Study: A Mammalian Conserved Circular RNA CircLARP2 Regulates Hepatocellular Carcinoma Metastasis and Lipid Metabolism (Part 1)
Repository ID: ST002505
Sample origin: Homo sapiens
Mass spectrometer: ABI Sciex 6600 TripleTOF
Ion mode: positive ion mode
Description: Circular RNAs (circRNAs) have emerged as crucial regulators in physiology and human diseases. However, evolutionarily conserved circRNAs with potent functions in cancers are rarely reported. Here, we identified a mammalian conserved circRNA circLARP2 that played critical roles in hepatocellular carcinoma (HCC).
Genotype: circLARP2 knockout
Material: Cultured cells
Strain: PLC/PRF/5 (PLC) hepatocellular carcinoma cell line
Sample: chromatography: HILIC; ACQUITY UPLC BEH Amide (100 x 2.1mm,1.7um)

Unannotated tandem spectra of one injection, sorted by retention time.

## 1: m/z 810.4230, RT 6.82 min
<pre>
498.2403 (100)
</pre>

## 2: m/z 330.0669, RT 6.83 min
<pre>
151.0953 (50)
169.1270 (50)
197.1070 (100)
</pre>

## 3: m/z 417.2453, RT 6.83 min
<pre>
70.0622 (25)
115.0825 (25)
116.0674 (25)
130.0524 (25)
158.0906 (25)
175.1240 (50)
288.2076 (100)
382.2049 (25)
399.2533 (25)
400.2395 (25)
417.2505 (50)
</pre>

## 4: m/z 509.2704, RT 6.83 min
<pre>
170.0859 (50)
191.1259 (50)
341.1697 (50)
341.1853 (50)
353.9351 (50)
389.0290 (50)
509.2666 (100)
</pre>

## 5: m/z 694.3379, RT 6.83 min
<pre>
127.0825 (25)
155.0680 (25)
250.1091 (25)
252.1244 (25)
642.6357 (25)
642.9777 (25)
688.1125 (25)
694.3303 (100)
</pre>

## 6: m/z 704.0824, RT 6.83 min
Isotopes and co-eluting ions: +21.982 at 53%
<pre>
127.0856 (25)
137.0691 (25)
250.0913 (50)
250.1069 (25)
312.9275 (25)
357.0164 (50)
357.0376 (25)
475.0087 (25)
534.0032 (50)
535.0656 (25)
552.0058 (50)
552.0454 (50)
569.0056 (25)
589.0770 (25)
643.3021 (25)
686.0240 (25)
686.0535 (25)
687.0034 (25)
687.0844 (75)
687.0955 (75)
704.0878 (100)
</pre>

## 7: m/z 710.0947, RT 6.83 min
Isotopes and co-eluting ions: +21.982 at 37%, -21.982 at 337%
<pre>
137.0708 (8)
159.0621 (4)
196.9511 (4)
250.0935 (8)
341.0555 (4)
361.9025 (4)
363.0288 (25)
381.0108 (4)
381.0492 (8)
392.0309 (8)
424.9902 (4)
442.9929 (4)
460.9949 (4)
541.0893 (4)
544.0352 (4)
557.0322 (8)
575.0283 (8)
575.0552 (8)
586.0081 (4)
692.0956 (4)
693.0275 (4)
693.0497 (8)
693.0830 (11)
701.4057 (4)
707.8663 (4)
707.9075 (4)
710.1001 (100)
</pre>

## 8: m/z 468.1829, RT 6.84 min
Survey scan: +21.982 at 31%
<pre>
89.0561 (12)
206.0284 (12)
206.0466 (12)
309.1063 (12)
353.1294 (12)
371.1165 (12)
371.1328 (24)
468.1825 (100)
</pre>

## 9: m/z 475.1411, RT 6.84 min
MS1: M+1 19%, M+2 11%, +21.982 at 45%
<pre>
129.0975 (11)
255.0447 (11)
259.0640 (11)
324.1606 (11)
445.1756 (11)
475.1345 (100)
</pre>

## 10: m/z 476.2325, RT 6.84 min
<pre>
72.0773 (100)
89.0548 (50)
115.0840 (50)
143.0793 (100)
214.0027 (50)
214.1508 (50)
215.1060 (100)
217.0787 (100)
235.0898 (50)
242.1422 (50)
</pre>

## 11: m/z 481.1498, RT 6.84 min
<pre>
70.0634 (25)
72.0749 (25)
86.0960 (25)
134.0164 (25)
217.0146 (25)
250.1514 (25)
263.0623 (50)
317.0777 (75)
331.1964 (25)
361.0878 (25)
420.0771 (25)
437.1006 (25)
437.1182 (75)
437.1446 (100)
464.2230 (50)
</pre>

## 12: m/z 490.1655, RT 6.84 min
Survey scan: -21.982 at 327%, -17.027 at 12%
<pre>
176.0085 (50)
304.0966 (25)
389.0403 (25)
460.1537 (50)
472.1405 (25)
490.1718 (100)
</pre>

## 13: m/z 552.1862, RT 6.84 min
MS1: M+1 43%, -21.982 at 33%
<pre>
70.0646 (6)
331.0711 (12)
388.0901 (6)
388.1289 (12)
406.1255 (17)
406.1425 (6)
424.2318 (6)
432.1555 (6)
508.1512 (6)
508.1765 (6)
552.1811 (100)
</pre>

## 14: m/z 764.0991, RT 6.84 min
<pre>
552.1711 (13)
704.0658 (13)
718.3926 (13)
732.0688 (13)
732.1144 (13)
764.1060 (100)
</pre>

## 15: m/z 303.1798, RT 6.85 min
<pre>
70.0669 (100)
129.0912 (50)
169.1033 (50)
</pre>

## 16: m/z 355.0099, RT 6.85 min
<pre>
58.0633 (40)
97.0243 (40)
97.0326 (40)
130.0477 (20)
131.0447 (20)
136.0674 (100)
143.0810 (40)
145.0257 (20)
177.0316 (20)
199.9900 (20)
200.0337 (20)
227.0542 (20)
247.0783 (20)
247.0982 (20)
250.0981 (100)
251.0101 (20)
309.0124 (20)
</pre>

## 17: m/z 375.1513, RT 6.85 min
<pre>
84.0482 (33)
84.0740 (33)
86.0648 (67)
86.0987 (33)
87.0518 (33)
102.0556 (33)
114.0597 (67)
129.0943 (67)
130.0829 (33)
133.0535 (67)
133.0616 (100)
147.1061 (33)
201.1203 (100)
213.9986 (33)
226.0770 (33)
227.0626 (33)
227.0796 (33)
228.0229 (67)
242.0766 (33)
244.0812 (67)
244.0878 (33)
329.0569 (33)
</pre>

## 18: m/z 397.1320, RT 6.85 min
<pre>
70.0634 (33)
100.0778 (100)
136.0592 (33)
170.0824 (33)
228.0186 (33)
265.0832 (33)
266.1413 (33)
283.0802 (67)
283.1038 (33)
308.1114 (33)
308.1213 (67)
380.1064 (100)
</pre>

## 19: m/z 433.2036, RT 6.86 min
<pre>
126.0565 (16)
158.0978 (32)
162.9546 (16)
175.1092 (32)
221.0826 (32)
228.0059 (16)
241.0762 (16)
255.1075 (16)
273.1095 (32)
273.1165 (16)
309.1557 (16)
433.2048 (100)
</pre>

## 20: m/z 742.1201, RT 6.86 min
<pre>
137.0692 (20)
250.0848 (20)
259.1024 (20)
304.1285 (20)
710.0667 (60)
710.1079 (100)
710.1379 (20)
</pre>

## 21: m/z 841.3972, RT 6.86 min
<pre>
343.2052 (34)
483.1750 (34)
606.3195 (34)
841.3984 (100)
</pre>

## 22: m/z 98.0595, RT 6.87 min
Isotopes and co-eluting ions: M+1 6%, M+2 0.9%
<pre>
70.0693 (100)
</pre>

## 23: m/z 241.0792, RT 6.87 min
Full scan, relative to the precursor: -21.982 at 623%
<pre>
58.0665 (33)
70.0681 (67)
97.0713 (33)
98.9703 (67)
109.0728 (100)
110.0672 (33)
126.1038 (67)
136.0084 (67)
152.0313 (33)
153.0639 (33)
154.0199 (67)
170.0823 (33)
205.0593 (33)
</pre>

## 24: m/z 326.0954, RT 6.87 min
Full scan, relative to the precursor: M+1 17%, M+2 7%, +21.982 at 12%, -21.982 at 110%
<pre>
124.0373 (33)
152.0347 (33)
156.0091 (17)
164.9229 (17)
193.0580 (100)
193.0678 (17)
194.0374 (17)
210.1066 (17)
211.0609 (33)
228.1119 (17)
236.0841 (17)
308.0891 (17)
</pre>

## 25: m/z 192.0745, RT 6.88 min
<pre>
42.0306 (25)
44.9795 (25)
58.9932 (50)
86.9889 (100)
88.0339 (25)
100.0202 (50)
105.0009 (50)
146.0309 (50)
</pre>

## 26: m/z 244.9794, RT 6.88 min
<pre>
70.0622 (50)
84.0405 (100)
84.0791 (50)
116.0765 (50)
124.9325 (50)
142.0240 (50)
226.9694 (50)
</pre>

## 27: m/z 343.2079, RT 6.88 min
<pre>
70.0599 (100)
70.0669 (100)
71.0667 (50)
74.0592 (50)
127.0809 (50)
157.1028 (50)
176.0980 (50)
187.1046 (50)
195.1116 (50)
263.1306 (50)
263.1511 (50)
272.1720 (50)
</pre>

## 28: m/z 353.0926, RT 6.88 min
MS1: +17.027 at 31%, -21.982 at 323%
<pre>
104.0068 (100)
146.0156 (100)
</pre>

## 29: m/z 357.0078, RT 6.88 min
<pre>
59.0666 (50)
70.0646 (50)
84.0766 (50)
115.0373 (50)
129.0991 (50)
132.0633 (50)
143.0776 (50)
176.9960 (50)
177.0278 (50)
225.0786 (50)
237.0047 (50)
247.0893 (50)
252.9976 (50)
296.9978 (50)
310.9842 (50)
311.0114 (50)
357.0085 (100)
</pre>

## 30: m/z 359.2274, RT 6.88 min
<pre>
70.0634 (33)
88.0695 (100)
116.0568 (33)
132.0714 (33)
143.0810 (67)
167.9977 (33)
195.0802 (33)
210.9956 (33)
247.0915 (33)
269.0698 (33)
298.9845 (67)
312.9897 (67)
342.0788 (67)
</pre>

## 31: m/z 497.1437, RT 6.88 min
<pre>
333.0479 (6)
335.0872 (6)
335.1155 (6)
436.0699 (6)
479.1339 (6)
480.0972 (6)
497.1497 (100)
</pre>

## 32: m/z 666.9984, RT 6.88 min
<pre>
70.0587 (15)
104.0498 (15)
141.1061 (30)
226.1171 (15)
254.1500 (15)
302.0270 (15)
303.0413 (15)
320.0497 (15)
320.0773 (15)
348.0800 (15)
349.0612 (15)
358.1191 (15)
400.0119 (15)
401.0187 (15)
401.2016 (15)
435.7148 (15)
436.1902 (15)
476.0262 (15)
481.2062 (15)
497.0463 (15)
498.1152 (15)
514.0441 (15)
514.0855 (15)
515.0482 (30)
515.0609 (30)
515.0737 (15)
646.3459 (15)
649.1105 (15)
650.0954 (59)
650.1241 (100)
</pre>

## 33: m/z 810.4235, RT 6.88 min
<pre>
779.3849 (4)
810.4249 (100)
</pre>

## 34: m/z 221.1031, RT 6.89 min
<pre>
72.0832 (50)
84.0418 (100)
85.0496 (50)
86.0452 (50)
158.0694 (50)
158.0800 (50)
</pre>

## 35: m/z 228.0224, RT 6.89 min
<pre>
55.0538 (12)
59.0569 (12)
83.0630 (24)
84.0688 (12)
93.0408 (12)
94.0479 (12)
95.0577 (24)
96.0495 (12)
96.0605 (12)
110.0701 (72)
111.0719 (100)
122.0731 (37)
123.0735 (24)
124.0826 (12)
156.0723 (12)
157.0798 (37)
165.0762 (24)
165.0835 (24)
</pre>

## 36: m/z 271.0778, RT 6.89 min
<pre>
149.0708 (100)
</pre>

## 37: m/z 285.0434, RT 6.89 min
<pre>
136.0772 (100)
</pre>

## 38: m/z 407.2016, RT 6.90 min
<pre>
70.0645 (50)
110.0775 (100)
191.0696 (50)
217.0600 (50)
253.9595 (100)
292.1524 (50)
377.1367 (100)
</pre>

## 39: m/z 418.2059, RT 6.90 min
<pre>
70.0634 (50)
70.0681 (50)
198.0768 (50)
200.0356 (50)
215.0585 (50)
226.0747 (50)
230.1134 (50)
240.0104 (50)
255.0939 (50)
255.1096 (50)
272.1372 (100)
285.0482 (50)
331.0965 (50)
348.1167 (50)
384.1386 (50)
401.1902 (50)
</pre>

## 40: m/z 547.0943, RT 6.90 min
<pre>
285.0458 (100)
</pre>
